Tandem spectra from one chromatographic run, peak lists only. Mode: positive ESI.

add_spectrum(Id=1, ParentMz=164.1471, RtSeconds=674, mz=[91.0563,107.0718,117.0532,119.0724,120.0836,121.0849,134.0964,135.1046,136.1107,146.0967,148.1128,149.1202,162.1325,164.1441], RelativeIntensity=[674,922,757,674,1389,1389,5132,10000,1747,2888,1266,4292,646,1760])

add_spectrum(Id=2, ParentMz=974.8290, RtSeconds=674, mz=[226.9503,265.9686,294.9383,362.9269,430.9167,498.9054,510.0226,566.8902,567.8916,634.8687,702.8708,703.8698,835.6549,838.8530], RelativeIntensity=[10000,2500,2954,7500,9546,3540,2305,5161,2532,4934,2273,2240,2305,2046])

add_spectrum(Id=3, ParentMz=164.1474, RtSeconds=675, mz=[95.0724,107.0762,120.0811,121.0904,125.0819,132.0811,133.0923,134.0966,135.1042,136.1071,148.1118,149.1202,150.1225,164.1435], RelativeIntensity=[796,809,3489,2029,822,889,862,10000,8384,4072,2042,2585,1114,2812])

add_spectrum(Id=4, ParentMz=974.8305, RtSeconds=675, mz=[158.9641,174.9395,226.9535,294.9396,362.9300,430.9173,431.9137,498.8977,499.9163,566.8862,567.8982,573.1304,634.8699,838.8370], RelativeIntensity=[3506,2327,8091,3472,5522,10000,3333,5869,2084,7915,3298,2153,5869,2361])

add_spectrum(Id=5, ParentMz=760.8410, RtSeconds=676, mz=[135.0022,160.9714,216.9240,226.9519,241.1641,265.9703,294.9368,336.9296,352.9060,352.9120,355.9641,420.8832,430.9101,502.8827], RelativeIntensity=[2129,2484,3193,10000,2194,2355,2258,2000,2451,3291,2000,2484,2839,2484])

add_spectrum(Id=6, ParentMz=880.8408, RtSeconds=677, mz=[213.0052,226.9528,227.9617,265.9672,294.9473,362.9270,381.3247,401.9377,430.9190,605.8981,608.8764,610.9224,676.8673,677.8550], RelativeIntensity=[1886,10000,2087,2020,1953,5049,1886,3467,2524,2020,7070,2020,3972,1919])

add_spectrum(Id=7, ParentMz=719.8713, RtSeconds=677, mz=[158.9641,174.9556,200.9489,226.9513,258.1676,310.9289,311.9301,336.9283,378.9139,404.9126,447.8976,448.9440,605.8932,634.7941], RelativeIntensity=[2323,1345,1663,10000,1541,1516,1589,1614,1736,1760,1565,1321,1492,1370])

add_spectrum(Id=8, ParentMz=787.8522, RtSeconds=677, mz=[135.0092,158.9628,200.9497,226.9498,242.9228,294.9375,310.8993,310.9273,336.9183,362.9308,379.9338,430.9106,447.9073,785.5553], RelativeIntensity=[2886,4666,3289,10000,4160,3623,2181,3557,2181,2583,3254,4531,2717,2651])

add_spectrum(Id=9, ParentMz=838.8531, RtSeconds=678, mz=[202.8024,226.9545,227.9443,294.9433,295.9502,362.9259,364.9196,430.9174,431.0624,431.9194,461.4537,498.9013,566.8896,753.8612], RelativeIntensity=[656,7456,677,2034,689,5522,700,10000,611,1011,700,2134,1422,634])

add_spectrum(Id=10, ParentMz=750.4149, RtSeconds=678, mz=[123.9431,158.9657,226.9542,247.1509,338.9534,412.1964,420.8954,437.0454,502.8868,533.3823,709.3889,710.3950,711.3841,712.3690], RelativeIntensity=[1462,2170,3867,1344,1439,1698,1439,1650,1462,1486,10000,4434,3562,1746])

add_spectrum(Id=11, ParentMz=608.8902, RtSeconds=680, mz=[135.0027,158.9648,198.9918,200.9544,226.9525,227.9595,265.9638,268.9462,270.9831,336.9276,380.2388,405.3085,576.3915,606.8806], RelativeIntensity=[5483,2471,1365,10000,4329,1436,2612,2448,2095,1976,1412,1576,1412,1412])

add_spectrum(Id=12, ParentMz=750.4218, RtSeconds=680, mz=[158.9661,200.9449,226.9486,271.9244,338.9946,339.9663,392.3601,404.9120,579.4103,709.3827,710.3853,711.3854,712.3818,713.3867], RelativeIntensity=[2379,1389,4167,1221,1327,1305,1242,1537,1263,10000,8462,8672,3789,2274])

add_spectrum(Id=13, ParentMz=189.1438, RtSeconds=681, mz=[134.0964,134.1369,135.0995,144.0807,148.1135,149.1195,150.1257,158.0813,158.0988,159.0926,160.1196,161.1158,174.1187], RelativeIntensity=[10000,486,1165,971,3350,5874,1068,1116,1262,1577,1044,1335,1383])

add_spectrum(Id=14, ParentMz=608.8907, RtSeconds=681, mz=[129.9918,135.0065,135.0558,158.9710,191.0270,200.9527,203.0717,226.9538,265.9638,268.9402,270.9806,336.0036,336.9276,367.2348], RelativeIntensity=[887,1350,825,725,650,10000,650,1813,1587,725,1238,625,1825,787])

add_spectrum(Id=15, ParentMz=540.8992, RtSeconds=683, mz=[123.0428,129.9882,135.0036,158.9670,200.9545,201.9633,210.1888,216.0604,226.9538,242.9295,253.8851,265.9654,368.2495,539.2922], RelativeIntensity=[1482,1376,2671,2778,10000,1058,1403,1349,2856,1746,1455,1852,1455,1217])

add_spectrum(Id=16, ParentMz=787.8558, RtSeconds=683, mz=[226.9538,242.9250,243.9443,294.9445,310.9279,362.9310,378.9144,446.9021,447.9051,466.2323,515.8951,600.8506,606.9087,692.8031], RelativeIntensity=[10000,1979,2014,2191,2050,2615,3181,4805,3533,1979,2898,2050,2262,2969])

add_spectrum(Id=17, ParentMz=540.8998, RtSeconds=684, mz=[123.0426,129.9899,132.9819,135.0024,158.9633,200.9533,201.9610,226.9541,242.9352,286.1944,336.9335,343.1206,358.8763,538.4486], RelativeIntensity=[1432,2676,1567,4270,2297,10000,1189,2649,1189,1271,1189,1865,1378,1351])

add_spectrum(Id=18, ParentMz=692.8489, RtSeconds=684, mz=[137.0005,148.9315,158.9673,211.0925,212.0651,216.9244,226.9519,268.9386,270.9725,336.9261,352.9044,422.8656,439.1435,557.5723], RelativeIntensity=[1394,1503,1721,1242,1263,1786,10000,1242,1242,1613,2288,1263,1852,1438])

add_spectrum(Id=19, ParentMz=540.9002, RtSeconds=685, mz=[90.9823,123.0846,130.9678,132.9912,135.0041,158.9645,200.9528,201.9585,226.9493,265.9608,270.9792,311.9319,319.1862,538.5921], RelativeIntensity=[972,1276,1032,2146,3604,2854,10000,1053,1538,1113,992,1032,1154,1255])

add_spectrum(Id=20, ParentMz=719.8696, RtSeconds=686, mz=[145.9857,158.9644,226.9528,242.9230,243.9409,244.9527,265.9543,311.9329,312.9785,336.9285,362.9256,404.9190,447.9033,540.8957], RelativeIntensity=[2347,2444,10000,2830,6719,2251,2605,3955,2283,2959,3665,2700,2861,3538])

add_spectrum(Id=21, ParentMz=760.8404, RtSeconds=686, mz=[158.9627,216.9289,226.9519,270.9778,310.9798,352.8888,409.1385,420.8898,422.8918,472.8939,472.9212,475.9331,540.8807,638.8572], RelativeIntensity=[5220,2389,10000,2524,1912,2491,2115,4573,3789,2729,2900,2115,2083,2048])

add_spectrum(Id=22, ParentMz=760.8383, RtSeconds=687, mz=[158.9649,200.9563,216.9223,226.9522,227.9650,270.9762,283.9905,352.9045,362.9223,420.8796,477.3065,608.8881,709.3645,757.5038], RelativeIntensity=[2141,2747,6167,10000,2236,2045,2173,3643,2781,2683,2013,2971,1885,1949])

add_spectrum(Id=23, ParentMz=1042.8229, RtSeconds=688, mz=[158.9649,226.9543,231.0523,265.9546,362.9241,430.9212,498.9077,566.8887,634.8867,635.9135,702.8643,770.8630,771.8802,838.8199], RelativeIntensity=[3425,8057,2373,2101,6694,10000,5566,7314,4163,2179,5020,6343,2646,2646])

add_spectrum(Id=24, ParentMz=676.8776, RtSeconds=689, mz=[158.9664,200.9527,226.9515,244.9532,270.9763,276.9313,336.9283,338.9686,344.1509,404.9144,424.8868,447.8959,448.9579,674.3070], RelativeIntensity=[2429,10000,3774,1321,2477,1179,7949,1344,1226,1604,1344,1226,1203,1179])

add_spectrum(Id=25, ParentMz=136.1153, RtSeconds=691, mz=[104.0517,105.0543,106.0646,107.0698,118.0610,119.0726,119.8408,120.0809,121.0888,122.0939,123.0935,132.0799,134.0967,136.1132], RelativeIntensity=[720,391,4480,273,279,428,347,3586,10000,1749,378,310,1421,2146])

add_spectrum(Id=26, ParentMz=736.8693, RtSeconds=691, mz=[158.9665,222.1283,226.9552,270.9799,294.9428,362.9260,420.8835,430.9140,494.5508,499.9021,509.3624,566.9098,668.9264,703.8640], RelativeIntensity=[2576,1671,10000,3013,2329,4302,2028,4878,1506,1479,1506,1973,1534,1808])

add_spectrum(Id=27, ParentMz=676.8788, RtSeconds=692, mz=[158.9576,200.9513,226.9485,270.9806,336.9251,362.9278,363.9272,404.9169,406.9796,471.9298,472.9116,473.9120,540.8887,582.8837], RelativeIntensity=[2153,2830,3816,2676,10000,3538,2369,5571,2307,2216,4431,2062,2277,2339])

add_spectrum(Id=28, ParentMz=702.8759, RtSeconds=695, mz=[158.9622,200.9580,226.9523,227.9573,230.9575,294.9377,313.9488,362.9272,363.9347,422.8571,430.9121,431.9207,502.8696,614.7769], RelativeIntensity=[1478,262,10000,351,253,917,295,2485,360,276,510,346,290,257])

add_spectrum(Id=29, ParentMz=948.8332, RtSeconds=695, mz=[157.0290,226.9522,228.9631,242.9257,336.9256,362.9365,401.9401,404.9741,469.9299,472.9000,474.9491,540.8896,608.8737,762.7693], RelativeIntensity=[1315,10000,1293,1315,1270,1406,1814,1293,1542,2335,1746,1904,3264,1383])

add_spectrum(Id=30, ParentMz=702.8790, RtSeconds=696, mz=[60.9407,158.9646,176.9752,226.9522,227.9553,294.9384,362.9307,363.9297,366.9021,430.9153,434.9153,445.1613,686.7808,699.5759], RelativeIntensity=[595,607,278,10000,257,1965,2944,262,257,1826,312,274,274,266])

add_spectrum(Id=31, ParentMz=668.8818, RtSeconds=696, mz=[158.9610,226.9517,242.9695,243.9414,284.2719,294.9391,336.9340,352.8920,362.9289,380.9285,430.9211,498.9050,558.8138,637.8766], RelativeIntensity=[1721,10000,1372,2651,1326,1279,1675,1395,4348,1232,1860,1418,1372,1256])

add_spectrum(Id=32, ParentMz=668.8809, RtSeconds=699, mz=[158.9622,226.9530,265.9643,270.9762,294.9459,355.2366,362.9247,430.9167,498.9019,499.9052,566.8896,634.8636,653.3201,666.7976], RelativeIntensity=[1788,10000,1058,1168,1095,1241,1168,2554,1843,1350,1843,1368,1040,1077])

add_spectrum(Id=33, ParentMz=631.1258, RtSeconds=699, mz=[158.9664,212.1234,226.9530,293.1485,299.9168,325.1734,336.9486,359.2389,362.9306,378.9041,430.9503,435.1746,451.2838,453.1713], RelativeIntensity=[3313,546,10000,536,478,497,478,546,1949,546,507,663,682,487])

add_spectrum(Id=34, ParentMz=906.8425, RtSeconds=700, mz=[200.9471,226.9526,294.9431,362.9279,430.9149,498.8986,566.8928,567.8984,634.8683,702.8383,702.9082,770.8528,786.8337,838.8455], RelativeIntensity=[961,6519,1071,4456,10000,4661,1732,1071,1323,1118,961,992,1024,1244])

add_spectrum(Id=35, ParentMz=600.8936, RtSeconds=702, mz=[106.9482,175.9599,200.9534,226.9501,228.9512,240.8922,294.9378,326.8987,328.8905,362.9266,430.9080,434.8866,498.8859,599.2735], RelativeIntensity=[2642,1683,2357,10000,1658,1503,2512,1917,1503,6582,3679,2228,1683,1736])

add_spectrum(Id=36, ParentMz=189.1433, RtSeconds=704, mz=[93.0554,119.0728,121.0550,131.0588,133.0989,134.0962,135.1062,147.0903,148.1140,149.1178,150.1222,160.1089,173.1112,189.1413], RelativeIntensity=[1417,1663,1389,1526,1471,10000,2289,1526,1526,6377,2234,1716,3296,1935])

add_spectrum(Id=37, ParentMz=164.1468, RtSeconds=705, mz=[105.0571,106.0672,107.0728,120.0809,121.0861,122.0996,132.0793,134.0964,135.1046,136.1080,148.1111,149.1208,161.1078,164.1464], RelativeIntensity=[529,580,1295,2654,1016,580,674,4871,10000,1212,1669,2737,725,953])

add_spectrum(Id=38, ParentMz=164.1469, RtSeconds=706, mz=[95.0687,105.0511,107.0720,117.0577,120.0814,121.0842,134.0959,135.1051,136.1102,137.1149,148.1152,149.1199,150.1266,164.1451], RelativeIntensity=[663,908,594,594,1851,1409,5879,10000,757,640,2830,2771,582,2119])

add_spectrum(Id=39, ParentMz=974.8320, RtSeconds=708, mz=[158.9654,226.9519,295.9625,310.9098,362.9301,430.8464,430.9175,432.9184,498.8967,566.8905,634.8803,702.8782,770.8412,838.9658], RelativeIntensity=[1305,10000,1578,1327,5264,1670,5288,1693,4851,6611,5288,2861,1259,1282])

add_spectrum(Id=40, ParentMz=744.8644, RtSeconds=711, mz=[158.9620,226.9496,265.9653,336.9260,338.9598,401.9374,404.9159,408.9565,430.9215,469.9164,472.9099,473.9069,540.8895,678.3722], RelativeIntensity=[2299,3333,2146,4062,2874,2683,4866,2146,3257,2146,10000,3755,5400,2184])

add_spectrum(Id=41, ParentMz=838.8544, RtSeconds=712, mz=[158.9649,173.0794,174.0846,175.1273,226.9515,271.9821,362.9289,430.9137,431.9149,498.9018,566.8939,601.9310,634.8627,770.8515], RelativeIntensity=[1984,4800,925,678,5806,627,6782,10000,801,2128,2261,668,720,1243])

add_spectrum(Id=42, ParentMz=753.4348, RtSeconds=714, mz=[226.9496,337.9348,362.9288,364.9334,365.7246,462.8724,617.5036,685.4356,686.4418,687.4433,709.3768,710.3824,712.3672,751.5487], RelativeIntensity=[733,620,958,721,756,710,665,10000,4500,1725,789,721,789,1003])

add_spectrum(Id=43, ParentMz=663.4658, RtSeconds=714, mz=[135.0090,216.9170,226.9565,227.9524,265.9636,323.0622,336.9366,495.2659,496.2709,497.2655,551.3271,552.3339,607.3871,608.4001], RelativeIntensity=[1464,1415,4170,1663,2035,1464,1489,7021,2532,2357,10000,1464,4739,2456])

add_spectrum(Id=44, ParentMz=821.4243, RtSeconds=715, mz=[135.0022,157.0989,158.9590,226.9500,242.9227,253.1557,362.9346,465.2278,472.9027,478.1887,514.9781,634.8790,685.4362,686.4386], RelativeIntensity=[1506,1863,2739,3259,1726,1836,1616,1644,3452,1808,1561,1671,10000,4246])

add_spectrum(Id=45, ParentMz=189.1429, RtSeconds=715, mz=[106.9050,133.0714,134.0963,135.0993,146.1010,148.1112,149.1217,150.1259,157.0715,158.1033,159.0979,172.1162,174.1356,189.1412], RelativeIntensity=[895,1284,10000,1467,1101,1169,3555,2041,1238,848,1628,826,1284,1422])

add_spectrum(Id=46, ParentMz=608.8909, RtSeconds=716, mz=[135.0047,198.9547,200.9541,226.9522,243.9563,265.9635,270.9807,276.9248,336.9282,337.9333,401.9447,404.9143,430.9146,472.8984], RelativeIntensity=[1653,1736,9585,4407,2231,2866,4629,1625,10000,1598,2067,5620,3333,3057])

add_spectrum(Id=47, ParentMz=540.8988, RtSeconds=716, mz=[129.9903,135.0034,158.9636,195.1025,200.9534,207.1241,265.9625,270.9839,271.1627,298.9109,336.9251,538.3521,538.5970,539.3314], RelativeIntensity=[1296,3977,1802,1230,10000,1494,1230,1560,1165,1099,2087,1296,1252,1208])

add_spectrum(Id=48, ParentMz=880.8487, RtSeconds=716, mz=[217.1081,218.1133,226.9525,381.3172,430.9078,469.9212,540.8917,541.8764,605.9054,608.8823,609.8569,676.8837,744.8635,831.7075], RelativeIntensity=[10000,1744,7324,1656,2849,2064,2296,2441,2325,3313,2355,1948,2384,1948])

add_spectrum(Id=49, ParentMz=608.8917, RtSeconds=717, mz=[135.0016,158.9627,200.9516,201.9552,226.9541,242.9280,243.9442,244.9897,268.9394,270.9773,298.9243,336.9302,377.2083,404.9181], RelativeIntensity=[1170,1147,10000,1251,2422,695,684,707,927,2040,730,1344,823,1136])

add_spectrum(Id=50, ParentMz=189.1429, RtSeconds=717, mz=[118.9664,119.0706,134.0966,135.0993,146.1009,147.1028,149.1196,150.1287,151.1252,158.0987,159.0952,160.1114,174.1272,187.1404], RelativeIntensity=[1237,1342,10000,2473,1184,1158,5605,1079,1473,1210,1289,1184,1184,1342])

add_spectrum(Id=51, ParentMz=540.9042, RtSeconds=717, mz=[129.9845,135.0039,166.0916,200.9541,226.9532,260.9890,261.0951,265.9637,278.1809,294.9395,311.1868,334.2099,337.0940,538.5839], RelativeIntensity=[925,2139,983,10000,1272,737,766,925,679,853,896,751,781,1171])

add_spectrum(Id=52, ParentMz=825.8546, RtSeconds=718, mz=[158.9642,164.1404,226.9530,294.9429,346.1869,362.9303,420.1033,430.9222,488.8875,548.9354,556.8519,557.0598,624.8773,625.8300], RelativeIntensity=[1993,3757,10000,3071,2157,5654,2157,2810,3594,1896,2942,2091,2026,1960])

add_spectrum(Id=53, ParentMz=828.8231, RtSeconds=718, mz=[158.9659,200.9515,226.9521,268.9645,285.9283,294.9501,352.8938,362.9276,401.9322,420.8793,421.2503,438.1928,526.4171,608.8649], RelativeIntensity=[2047,1575,10000,1602,1759,1732,3203,1917,1680,1732,1522,1522,1549,1680])

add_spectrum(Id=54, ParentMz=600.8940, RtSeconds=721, mz=[158.9666,216.9239,226.9526,258.9132,294.1678,294.9420,328.9015,336.9424,337.9279,362.9245,397.2264,430.9163,564.3835,566.8905], RelativeIntensity=[3655,1696,10000,1842,1316,3801,1462,1287,1725,5498,1666,3977,1578,2018])

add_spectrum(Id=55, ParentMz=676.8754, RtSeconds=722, mz=[200.9546,201.9552,226.9505,232.9099,265.9623,270.9789,336.9301,338.9272,362.9279,401.9354,404.9145,421.3076,472.9041,540.8977], RelativeIntensity=[3606,1584,5107,1584,2323,2103,10000,1613,2240,2350,7842,1721,5903,3989])

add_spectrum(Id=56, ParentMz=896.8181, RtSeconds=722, mz=[226.9521,270.9778,352.9012,362.9289,420.8813,422.8850,430.9144,488.8657,490.8821,491.9512,498.8999,538.9056,624.8541,761.8465], RelativeIntensity=[10000,2881,2272,2915,3796,3118,3118,3899,2747,2373,3728,2000,3086,2068])

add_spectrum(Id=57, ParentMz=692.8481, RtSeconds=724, mz=[158.9643,161.1358,200.9547,216.9239,217.0766,226.9527,227.9538,270.9749,336.9291,352.9028,354.8975,404.9062,430.9153,502.8678], RelativeIntensity=[2500,2051,2981,4775,1794,10000,2981,2756,2756,3174,2404,1859,3718,2115])

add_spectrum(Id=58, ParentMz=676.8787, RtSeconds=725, mz=[130.9746,200.9517,226.9545,265.9609,268.9504,270.9751,336.9295,378.9268,401.9530,404.9137,472.9003,473.9058,474.9451,498.8972], RelativeIntensity=[2061,5273,5454,2485,2394,2273,10000,1940,2515,9302,5273,2122,2759,2212])

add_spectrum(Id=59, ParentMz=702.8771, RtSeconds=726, mz=[158.9639,226.9525,227.9586,294.9391,362.9263,363.0127,363.9319,364.9300,430.9144,498.9023,566.8848,583.0738,626.8466,640.8404], RelativeIntensity=[1366,10000,646,1195,2382,299,272,343,857,576,299,290,246,321])

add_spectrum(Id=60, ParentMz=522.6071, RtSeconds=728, mz=[158.9680,162.9395,216.1802,226.9524,230.9237,249.1412,252.8712,268.2866,279.1216,315.1141,385.1627,391.2561,397.1911,520.4694], RelativeIntensity=[6963,6963,8357,10000,7975,6203,5950,5315,6585,5444,7722,7722,7216,5568])

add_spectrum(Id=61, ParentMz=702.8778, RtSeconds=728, mz=[158.9651,202.9893,216.9203,226.9535,227.9569,294.9399,301.2142,362.9275,365.9122,430.9134,431.9236,453.1714,498.8999,566.8718], RelativeIntensity=[1592,287,276,10000,450,1351,338,2988,302,1136,435,389,343,297])

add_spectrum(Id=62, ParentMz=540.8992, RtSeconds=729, mz=[135.0026,158.9631,197.9837,198.9857,200.9531,226.9540,242.9315,265.9689,268.9391,270.9797,271.0942,315.1850,361.0253,539.3736], RelativeIntensity=[1041,2986,1493,1395,10000,2122,1335,1120,1080,2043,1434,1061,1100,1061])

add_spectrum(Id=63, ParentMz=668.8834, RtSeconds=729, mz=[106.9505,158.9660,223.0876,226.9500,270.9821,294.9486,362.9263,396.9217,412.4223,430.9162,463.8933,498.9010,545.9661,566.8893], RelativeIntensity=[1721,1940,1530,10000,1476,2432,3469,1503,1558,3416,1613,1831,1968,1803])

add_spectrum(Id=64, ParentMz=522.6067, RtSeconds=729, mz=[135.0097,160.9768,193.0898,216.9271,226.9503,243.9355,252.8780,253.0739,270.9763,325.1591,368.8990,482.2281,519.3239,519.8229], RelativeIntensity=[10000,6953,8545,8840,6374,8117,7101,7681,5794,8257,7825,7681,7533,9852])

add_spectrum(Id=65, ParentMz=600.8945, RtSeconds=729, mz=[158.9598,195.0665,226.9541,270.9752,294.9366,336.9268,362.9283,383.9024,406.9761,430.9183,432.9482,542.8781,567.8980,579.9026], RelativeIntensity=[2094,1602,10000,2610,2274,2249,5244,1473,1447,3823,2094,1447,1628,1680])

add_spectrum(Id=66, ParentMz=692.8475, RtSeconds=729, mz=[158.9638,216.9227,218.9244,226.9540,265.9612,284.9203,295.9733,338.9548,352.8977,354.8967,420.8784,494.8655,540.8893,650.4900], RelativeIntensity=[2108,1718,1935,10000,2522,1522,1305,1196,2043,2673,1587,1283,2065,1218])

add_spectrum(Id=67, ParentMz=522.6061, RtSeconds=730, mz=[158.9655,199.0951,200.9556,205.0415,226.9654,229.2347,238.1882,241.1026,252.8810,253.1276,289.1143,317.1381,366.9023,522.5988], RelativeIntensity=[2192,1190,2004,1190,1232,1190,981,1086,1044,1211,1232,919,919,10000])

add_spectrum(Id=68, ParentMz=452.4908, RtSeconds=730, mz=[158.9686,159.9682,177.9562,200.2031,200.9612,209.0735,228.2309,231.2095,264.2080,284.2990,303.0681,320.1328,363.2178,450.2906], RelativeIntensity=[7425,6969,8028,7881,7425,9093,7425,7121,6665,10000,8789,6214,6817,6969])

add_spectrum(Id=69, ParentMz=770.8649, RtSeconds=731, mz=[158.9645,226.9522,227.9544,228.9545,294.9404,298.0067,362.9286,420.8914,430.9127,431.9156,432.9096,446.9361,499.9081,631.8243], RelativeIntensity=[1144,10000,709,488,1621,384,6978,500,3069,901,587,407,535,378])

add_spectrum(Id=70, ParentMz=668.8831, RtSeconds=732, mz=[158.9634,186.1237,226.9511,272.9845,294.9459,336.9263,362.9276,430.9132,465.2155,498.9023,521.3842,566.8986,634.8611,666.5450], RelativeIntensity=[1643,1417,10000,1212,3757,2135,1725,3450,1909,2937,1294,1541,1622,1232])

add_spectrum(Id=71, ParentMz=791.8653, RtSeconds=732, mz=[117.0877,138.0695,158.9653,226.9497,227.9587,265.9640,278.9685,362.9274,363.9223,430.9129,469.9259,473.9250,591.3978,745.8864], RelativeIntensity=[1815,1683,3135,10000,1947,2079,1815,4587,1749,4785,1683,1815,1914,1815])

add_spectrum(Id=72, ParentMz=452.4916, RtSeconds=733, mz=[158.9635,186.1509,200.2007,200.9534,218.0538,228.2322,229.2405,256.2639,264.1301,271.3232,281.1032,323.0841,354.3627,393.2699], RelativeIntensity=[7598,3531,10000,3399,3465,4600,3799,3733,3465,3199,3465,3997,3465,3933])

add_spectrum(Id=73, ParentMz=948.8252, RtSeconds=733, mz=[158.9650,226.9509,248.1713,430.9294,472.9069,473.9509,537.9062,538.9337,540.8871,608.8763,611.9139,676.8541,724.8450,838.8218], RelativeIntensity=[2233,10000,1401,2351,1331,1544,1401,1497,2019,1663,1401,2446,1378,1378])

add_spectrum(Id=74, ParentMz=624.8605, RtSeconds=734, mz=[129.9903,158.9669,173.0785,200.9494,214.9936,216.9249,218.9260,226.9525,265.9640,294.9398,298.9143,336.9303,352.1932,366.9050], RelativeIntensity=[1688,4194,1768,2559,1531,3799,1556,10000,1610,2585,2639,2771,1742,2269])

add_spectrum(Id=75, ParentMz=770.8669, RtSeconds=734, mz=[158.9656,226.9526,227.9551,228.9543,243.9382,294.9377,322.2261,362.9271,363.9341,365.3331,430.9135,431.9268,498.9019,634.8815], RelativeIntensity=[876,10000,612,507,496,1832,354,5835,512,406,2023,433,1061,618])

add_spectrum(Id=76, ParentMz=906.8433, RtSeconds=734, mz=[158.9648,226.9534,362.9279,363.9305,430.9128,431.9149,472.9245,498.9048,499.9201,566.8901,634.8719,702.8516,770.8354,773.6418], RelativeIntensity=[1865,6543,6606,1093,10000,1464,1158,4116,2927,2395,4211,1174,1769,1093])

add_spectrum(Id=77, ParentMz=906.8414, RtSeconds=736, mz=[158.9644,197.0978,226.9535,256.9635,294.9409,295.9455,309.9841,362.9291,430.9130,432.9143,498.9026,566.8863,567.8881,634.8715], RelativeIntensity=[2137,1840,8701,1152,2454,1134,1152,8364,10000,1245,9517,5020,1357,1097])

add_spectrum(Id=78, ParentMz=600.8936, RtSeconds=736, mz=[158.9641,200.9577,226.9517,271.1134,294.9351,327.0490,337.9315,362.9302,394.8738,423.0703,427.1284,430.9179,498.9028,566.8779], RelativeIntensity=[2617,4158,10000,2325,2646,1831,1483,2296,1628,1656,1802,2325,2267,1570])

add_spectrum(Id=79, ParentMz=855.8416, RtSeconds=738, mz=[158.9654,226.9485,243.9379,336.9253,362.9392,374.2341,379.9236,447.9059,448.9418,472.9240,498.9188,514.9058,515.8999,543.9807], RelativeIntensity=[1547,10000,2080,2346,2346,1760,1627,2134,2000,1520,2854,1653,1573,1573])

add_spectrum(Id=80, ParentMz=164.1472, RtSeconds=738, mz=[103.0614,106.0630,117.0682,118.0653,120.0804,121.0882,133.0762,134.0965,135.1036,135.1294,136.1087,146.0986,148.1096,149.1197], RelativeIntensity=[510,970,520,590,1940,820,550,6792,10000,680,1760,900,2571,3391])

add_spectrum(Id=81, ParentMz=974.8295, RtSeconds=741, mz=[158.9644,226.9510,270.9709,362.9293,430.9142,431.9065,498.9021,499.0122,499.9052,566.8881,634.8785,635.8920,702.8633,948.7797], RelativeIntensity=[2347,9692,2524,8267,10000,2500,6377,1683,1709,9644,2959,3113,3418,1683])

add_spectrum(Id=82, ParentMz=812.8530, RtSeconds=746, mz=[150.1274,151.1322,226.9517,242.9129,270.9847,336.9243,401.9542,472.9069,498.8944,540.8926,541.9013,542.9481,606.8981,608.8815], RelativeIntensity=[10000,2384,7231,2346,2269,4192,3076,4385,2539,7964,3655,3000,2423,3193])

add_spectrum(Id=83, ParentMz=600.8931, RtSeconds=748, mz=[158.9675,200.9510,226.9538,227.9440,228.9517,243.1280,243.9448,294.9402,326.8927,330.9733,362.9244,430.9127,431.9053,533.2439], RelativeIntensity=[2061,1156,10000,1231,1306,1282,1432,1985,1282,1105,2035,4548,1533,1282])

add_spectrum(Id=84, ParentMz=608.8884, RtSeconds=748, mz=[135.0050,158.9651,197.9707,200.9531,204.0595,226.9520,265.9624,270.9800,296.9909,310.9207,336.9263,407.3614,576.9013,602.8369], RelativeIntensity=[1105,2341,1199,10000,936,1873,1349,1891,974,1086,3035,1236,1011,917])

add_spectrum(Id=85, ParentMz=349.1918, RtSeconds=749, mz=[129.9859,147.0071,149.1115,195.1776,204.1505,216.0368,218.0423,228.0401,230.0641,231.0643], RelativeIntensity=[4311,7242,3277,10000,6379,9830,10000,8280,8792,9830])

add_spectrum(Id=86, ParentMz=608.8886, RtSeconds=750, mz=[132.9566,132.9871,135.0045,158.9625,200.9541,201.9563,226.9506,265.9643,270.9790,272.9217,319.2249,336.9301,413.9828,473.9504], RelativeIntensity=[735,786,735,837,10000,1711,1838,1888,837,824,773,1318,773,735])

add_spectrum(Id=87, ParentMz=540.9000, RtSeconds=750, mz=[129.9881,135.0006,158.9645,197.9718,200.9518,202.9561,203.0682,226.9520,238.1110,298.9175,336.9246,398.2262,446.9051,537.8234], RelativeIntensity=[1038,4648,1930,1038,10000,1121,1141,3630,1162,1245,1639,1204,1515,1224])

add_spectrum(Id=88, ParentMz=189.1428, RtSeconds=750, mz=[130.0668,134.0963,135.1003,145.0876,149.1213,150.1236,151.1252,158.0957,160.0969,163.1374,171.0916,173.1097,174.1169,175.1187], RelativeIntensity=[854,10000,918,823,5459,886,759,696,902,728,918,1092,712,775])

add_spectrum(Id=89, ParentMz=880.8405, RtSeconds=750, mz=[226.9499,270.9836,286.9084,336.9350,362.9294,430.9122,540.8932,566.8644,605.8955,608.8802,611.9220,634.9020,673.8654,746.9078], RelativeIntensity=[10000,1174,1489,1355,3364,1287,3770,1355,1919,2100,1241,1444,1332,1219])

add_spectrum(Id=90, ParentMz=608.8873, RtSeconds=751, mz=[135.0063,158.9672,175.0322,200.9541,210.0850,226.9519,243.9511,265.9603,268.9427,270.9795,311.9288,314.8883,336.9694,378.8887], RelativeIntensity=[1011,1927,822,10000,782,1361,1011,1119,782,1874,849,768,1078,782])

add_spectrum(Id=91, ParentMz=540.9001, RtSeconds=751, mz=[132.9874,135.0037,158.9650,165.0549,197.0953,200.9533,226.9552,228.0793,265.9742,270.9775,342.0531,372.2052,482.1931,539.3459], RelativeIntensity=[1166,1981,1741,1148,852,10000,1537,963,1130,1537,944,1055,833,926])

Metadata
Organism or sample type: Acropora yongei
Acquired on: maXis
Extract: 70% methanol
Method: C18 UPLC, positive ESI, maXis Q-TOF
Material: coral tissue extract
Project: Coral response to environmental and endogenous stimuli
